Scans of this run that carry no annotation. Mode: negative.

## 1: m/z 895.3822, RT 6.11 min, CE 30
{112.985, 100};{248.961, 49};{316.949, 30};{180.973, 24};{384.936, 11};{452.923, 10};{588.903, 9};{761.192, 6};{144.898, 5};{218.047, 5}

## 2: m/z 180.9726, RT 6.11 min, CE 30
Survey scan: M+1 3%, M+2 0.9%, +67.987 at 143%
{112.985, 100}

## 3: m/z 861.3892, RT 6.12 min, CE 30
{112.985, 100};{316.948, 37};{248.960, 31};{180.973, 18};{384.937, 17};{452.924, 10};{520.910, 5};{182.043, 5};{318.018, 4};{386.008, 3}

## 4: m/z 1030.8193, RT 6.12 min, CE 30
{112.985, 100};{248.961, 56};{316.948, 39};{180.973, 23};{452.921, 16};{520.908, 14};{656.888, 11};{486.102, 9};{486.735, 8};{770.383, 8};{384.932, 8};{363.400, 8};{281.132, 8};{116.938, 8};{194.800, 8};{124.910, 7}

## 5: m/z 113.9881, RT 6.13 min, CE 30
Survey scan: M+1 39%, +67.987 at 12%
{110.879, 100};{88.475, 92};{55.886, 86};{50.038, 85}

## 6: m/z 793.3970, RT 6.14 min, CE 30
{112.985, 100};{248.960, 42};{316.948, 35};{384.937, 14};{180.973, 13};{452.921, 5};{182.042, 5};{386.005, 4};{316.985, 3};{588.898, 3};{318.017, 3};{520.910, 2};{453.993, 2};{104.949, 2}

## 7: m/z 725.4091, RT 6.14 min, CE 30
{112.985, 100};{248.960, 57};{316.948, 36};{180.973, 23};{384.935, 12};{452.922, 5};{182.043, 3};{386.005, 3};{293.761, 2}

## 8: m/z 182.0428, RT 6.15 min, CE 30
{114.055, 100};{113.988, 4};{80.736, 4};{52.291, 3}

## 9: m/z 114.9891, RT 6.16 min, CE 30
{78.923, 100};{57.690, 98};{69.507, 96};{75.782, 96};{83.210, 85};{69.290, 85};{80.256, 80};{88.627, 80}

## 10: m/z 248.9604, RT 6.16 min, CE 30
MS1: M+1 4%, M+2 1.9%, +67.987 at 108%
{112.985, 100}

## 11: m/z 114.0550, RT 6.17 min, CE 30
{114.055, 100};{99.568, 9};{82.515, 8};{97.810, 8};{71.074, 8};{54.207, 8};{55.123, 7}

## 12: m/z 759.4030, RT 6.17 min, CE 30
{112.985, 100};{248.961, 39};{316.948, 23};{180.973, 17};{384.935, 13};{452.923, 8};{669.063, 7};{520.908, 7};{417.279, 6};{62.046, 6}

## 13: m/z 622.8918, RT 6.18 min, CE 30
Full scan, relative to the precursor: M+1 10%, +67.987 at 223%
{112.984, 100};{303.342, 95};{408.432, 67};{348.142, 63};{248.958, 62};{298.356, 60};{73.040, 60};{138.824, 58}

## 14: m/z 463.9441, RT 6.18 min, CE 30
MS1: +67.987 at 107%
{124.006, 100};{191.994, 98};{112.985, 25};{267.943, 13};{145.998, 13};{63.974, 13};{73.882, 12}

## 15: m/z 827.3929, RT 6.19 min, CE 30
{112.985, 100};{248.960, 32};{316.947, 21};{180.972, 18};{521.976, 10};{560.753, 8};{613.809, 7};{165.044, 7};{344.269, 7};{770.349, 7}

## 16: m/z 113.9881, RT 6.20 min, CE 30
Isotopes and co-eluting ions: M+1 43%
{67.659, 100};{76.430, 98};{94.755, 94};{97.795, 90}

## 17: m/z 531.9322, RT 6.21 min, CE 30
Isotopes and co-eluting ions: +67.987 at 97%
{191.995, 100};{124.007, 92};{112.985, 46};{259.983, 22};{327.968, 22};{276.869, 12}

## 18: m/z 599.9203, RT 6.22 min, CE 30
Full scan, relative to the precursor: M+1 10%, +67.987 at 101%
{191.993, 100};{124.007, 98};{112.985, 47};{327.970, 43};{259.983, 20};{395.955, 17};{89.892, 12};{84.108, 10};{87.864, 9};{293.021, 9}

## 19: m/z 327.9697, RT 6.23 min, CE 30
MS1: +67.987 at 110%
{124.007, 100};{191.994, 23};{276.824, 4};{74.899, 4}

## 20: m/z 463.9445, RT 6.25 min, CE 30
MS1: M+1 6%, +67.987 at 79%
{124.007, 100};{191.994, 82};{112.985, 42};{259.984, 14};{424.500, 13};{80.098, 11};{53.023, 10}

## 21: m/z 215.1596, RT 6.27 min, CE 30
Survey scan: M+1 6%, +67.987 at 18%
{152.119, 100};{194.987, 71};{166.991, 61};{95.110, 27};{172.971, 27}

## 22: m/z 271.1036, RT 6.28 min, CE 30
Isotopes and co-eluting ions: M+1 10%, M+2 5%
{89.024, 100};{124.006, 35};{192.896, 9};{61.077, 8}

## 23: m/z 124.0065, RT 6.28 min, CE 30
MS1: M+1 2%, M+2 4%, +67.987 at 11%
{124.007, 100};{79.957, 92}

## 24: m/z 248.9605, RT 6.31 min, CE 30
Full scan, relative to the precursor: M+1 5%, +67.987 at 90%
{112.985, 100};{228.988, 10};{211.101, 10}

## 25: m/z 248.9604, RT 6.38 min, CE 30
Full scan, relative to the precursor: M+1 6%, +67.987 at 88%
{112.985, 100};{228.989, 21};{211.107, 13};{186.198, 11};{147.005, 9}

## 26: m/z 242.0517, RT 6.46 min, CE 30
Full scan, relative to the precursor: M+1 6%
{107.819, 100};{196.236, 96};{59.952, 91};{70.664, 90};{66.302, 84};{61.143, 78}

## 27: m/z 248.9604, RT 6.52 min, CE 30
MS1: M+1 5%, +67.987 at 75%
{112.985, 100};{228.990, 26};{211.078, 20}

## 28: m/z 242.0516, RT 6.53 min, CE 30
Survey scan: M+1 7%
{211.256, 100};{225.152, 81};{62.067, 61};{63.936, 58}

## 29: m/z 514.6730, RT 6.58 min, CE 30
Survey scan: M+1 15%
{78.959, 100};{134.046, 27};{96.970, 15};{285.747, 9};{272.957, 8};{158.019, 8};{159.803, 8};{88.987, 7}

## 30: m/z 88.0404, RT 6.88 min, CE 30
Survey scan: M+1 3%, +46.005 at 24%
{88.040, 100}

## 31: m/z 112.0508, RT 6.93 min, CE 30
{112.051, 100};{68.996, 94};{97.028, 15};{60.795, 10};{101.496, 9};{72.829, 9}

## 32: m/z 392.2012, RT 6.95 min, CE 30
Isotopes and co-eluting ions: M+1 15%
{130.061, 100};{88.040, 57};{335.146, 54};{80.027, 43}

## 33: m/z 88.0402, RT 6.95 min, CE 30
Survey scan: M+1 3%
{88.040, 100}

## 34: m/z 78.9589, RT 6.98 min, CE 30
{78.959, 100}

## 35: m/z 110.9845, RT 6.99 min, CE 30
{78.959, 100}

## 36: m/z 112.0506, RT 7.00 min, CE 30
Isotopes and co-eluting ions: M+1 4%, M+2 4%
{112.051, 100};{68.996, 42};{97.028, 16};{88.104, 4};{75.915, 4};{57.025, 3}

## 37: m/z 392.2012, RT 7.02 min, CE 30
{88.040, 100};{130.061, 65};{294.744, 65};{51.990, 56};{60.000, 54}

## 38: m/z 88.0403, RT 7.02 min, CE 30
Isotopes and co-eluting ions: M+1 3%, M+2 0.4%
{88.040, 100};{62.543, 1}

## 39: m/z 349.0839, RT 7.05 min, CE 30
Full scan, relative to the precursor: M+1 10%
{237.091, 100};{303.348, 7};{77.017, 6}

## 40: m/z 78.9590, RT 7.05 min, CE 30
{78.959, 100};{62.964, 1}

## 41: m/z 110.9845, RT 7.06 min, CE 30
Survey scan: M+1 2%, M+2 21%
{78.959, 100}

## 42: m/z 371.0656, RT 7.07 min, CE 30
{237.091, 100};{371.066, 12};{110.984, 3};{78.959, 2}

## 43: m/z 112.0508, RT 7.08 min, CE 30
{112.051, 100};{68.996, 69};{78.959, 39};{80.963, 9};{87.988, 6}

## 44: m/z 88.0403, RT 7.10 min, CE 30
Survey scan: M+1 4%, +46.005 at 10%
{88.040, 100};{57.663, 4}

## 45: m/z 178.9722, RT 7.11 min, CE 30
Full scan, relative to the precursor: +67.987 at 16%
{78.959, 100};{110.985, 79};{92.996, 9};{159.006, 4};{130.994, 4};{59.029, 4};{50.053, 3}

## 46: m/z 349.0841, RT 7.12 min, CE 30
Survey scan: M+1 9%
{237.092, 100};{87.114, 27};{241.345, 25};{252.536, 23};{144.187, 20};{58.627, 19}

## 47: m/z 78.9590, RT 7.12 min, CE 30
{78.959, 100};{62.964, 1}

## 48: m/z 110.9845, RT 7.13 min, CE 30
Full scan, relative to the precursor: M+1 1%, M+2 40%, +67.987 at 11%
{78.959, 100}

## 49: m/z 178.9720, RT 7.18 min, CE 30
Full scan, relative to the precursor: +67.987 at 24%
{78.959, 100};{110.984, 86};{92.996, 10};{108.968, 4}

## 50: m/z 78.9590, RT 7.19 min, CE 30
{78.959, 100};{62.964, 1}

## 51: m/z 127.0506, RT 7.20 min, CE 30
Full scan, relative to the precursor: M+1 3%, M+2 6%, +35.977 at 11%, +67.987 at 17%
{127.051, 100};{74.025, 46};{111.410, 34};{62.161, 32};{56.534, 31};{56.506, 29};{79.225, 29};{103.461, 28};{85.392, 28};{61.046, 26}

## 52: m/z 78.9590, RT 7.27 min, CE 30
{78.959, 100};{64.007, 1}

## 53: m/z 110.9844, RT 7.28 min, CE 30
{78.959, 100};{110.985, 2}

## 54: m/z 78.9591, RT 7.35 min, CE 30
{78.959, 100};{64.007, 1}

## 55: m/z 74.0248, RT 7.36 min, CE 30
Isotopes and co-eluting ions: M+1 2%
{74.025, 100};{56.266, 1}

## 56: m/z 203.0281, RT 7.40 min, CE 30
{61.988, 100};{75.005, 29};{173.093, 24};{182.988, 17};{118.049, 16};{139.000, 14};{141.102, 11};{116.995, 8};{129.102, 7};{154.992, 6};{95.011, 5};{118.994, 5};{73.095, 4};{74.025, 4};{70.988, 3};{129.992, 3};{54.010, 3}

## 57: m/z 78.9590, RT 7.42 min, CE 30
{78.959, 100};{58.994, 1}

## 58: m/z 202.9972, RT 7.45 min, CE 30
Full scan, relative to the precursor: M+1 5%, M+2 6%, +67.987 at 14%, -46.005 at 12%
{75.005, 100};{61.988, 73};{116.995, 40};{202.995, 37};{182.987, 37};{139.000, 28};{95.011, 14};{118.994, 13};{173.094, 12};{154.993, 12};{153.871, 11};{99.926, 10};{72.070, 10};{183.004, 10};{54.999, 9}

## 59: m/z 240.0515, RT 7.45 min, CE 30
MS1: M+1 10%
{110.024, 100};{128.034, 15};{240.052, 3};{111.008, 3}

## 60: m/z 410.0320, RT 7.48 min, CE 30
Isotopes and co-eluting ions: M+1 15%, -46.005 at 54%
{346.015, 100};{364.026, 99};{284.016, 46};{373.148, 31};{196.149, 29};{145.884, 25}

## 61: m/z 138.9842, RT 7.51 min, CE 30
{116.802, 100};{100.835, 96};{68.691, 94};{90.425, 92};{83.518, 90};{135.519, 89}

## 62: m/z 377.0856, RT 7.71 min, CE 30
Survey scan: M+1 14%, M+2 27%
{341.109, 100};{208.837, 65};{377.085, 58};{208.817, 30};{68.970, 25};{187.826, 24}

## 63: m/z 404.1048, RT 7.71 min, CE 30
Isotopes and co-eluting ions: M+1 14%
{61.988, 100};{107.567, 5};{277.362, 5};{85.849, 5};{335.563, 4};{99.049, 4};{141.551, 4};{294.964, 4}

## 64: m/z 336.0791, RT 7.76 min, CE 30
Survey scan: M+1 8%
{145.061, 100};{168.027, 51};{336.080, 40};{127.050, 17};{128.034, 10};{318.067, 6};{128.145, 5};{67.066, 5};{102.083, 5};{75.887, 4}

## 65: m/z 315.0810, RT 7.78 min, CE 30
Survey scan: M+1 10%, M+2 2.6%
{146.045, 100};{168.027, 31};{128.035, 18};{102.056, 18};{315.081, 6}

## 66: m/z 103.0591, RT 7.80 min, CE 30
{103.059, 100};{74.025, 80};{50.682, 38};{57.450, 37};{67.837, 34};{59.122, 34};{50.707, 33}

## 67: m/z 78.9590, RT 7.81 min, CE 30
{78.959, 100};{60.454, 1}

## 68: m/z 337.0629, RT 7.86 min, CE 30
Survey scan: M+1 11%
{146.045, 100};{128.035, 26};{102.056, 18};{337.062, 11};{168.028, 4}

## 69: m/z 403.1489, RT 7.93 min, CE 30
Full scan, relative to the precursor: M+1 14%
{146.045, 100};{128.034, 24};{102.056, 21};{212.915, 5}

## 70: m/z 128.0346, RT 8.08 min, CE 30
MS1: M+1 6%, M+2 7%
{128.034, 100};{62.435, 16}

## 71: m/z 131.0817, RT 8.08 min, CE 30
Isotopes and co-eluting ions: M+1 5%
{131.082, 100};{114.019, 26};{104.182, 23}

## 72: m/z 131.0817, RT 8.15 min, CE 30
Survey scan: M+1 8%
{131.082, 100};{53.150, 19};{51.382, 19};{50.637, 17};{78.944, 17};{67.665, 16}

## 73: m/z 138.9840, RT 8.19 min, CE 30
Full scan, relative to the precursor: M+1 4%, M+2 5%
{94.995, 100};{93.641, 63};{99.145, 63};{56.736, 62};{56.001, 57}

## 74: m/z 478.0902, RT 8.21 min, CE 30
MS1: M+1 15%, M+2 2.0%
{306.077, 100};{143.046, 28};{128.035, 21};{272.089, 19};{254.079, 13};{160.007, 10};{288.066, 8};{208.035, 7};{210.088, 7};{74.025, 6};{179.046, 6};{171.006, 6};{177.033, 5};{78.959, 5};{99.056, 5};{146.045, 3};{86.024, 3};{303.336, 3}

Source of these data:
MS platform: Thermo Q Exactive HF hybrid Orbitrap
Study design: HEK293T cells transfected with GFP or SCCPDH-Myc were treated with DMSO or the CF corrector VX-445 to probe the off-target SCCPDH. Untargeted metabolomics tests whether SCCPDH overexpression alters amino acid metabolism and whether VX-445 gives opposite changes.
Sample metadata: run type: pooled QC; material: HEK cells; chromatography: HILIC; XBridge BEH Amide (100 x 2.1mm,2.5um)
Dataset: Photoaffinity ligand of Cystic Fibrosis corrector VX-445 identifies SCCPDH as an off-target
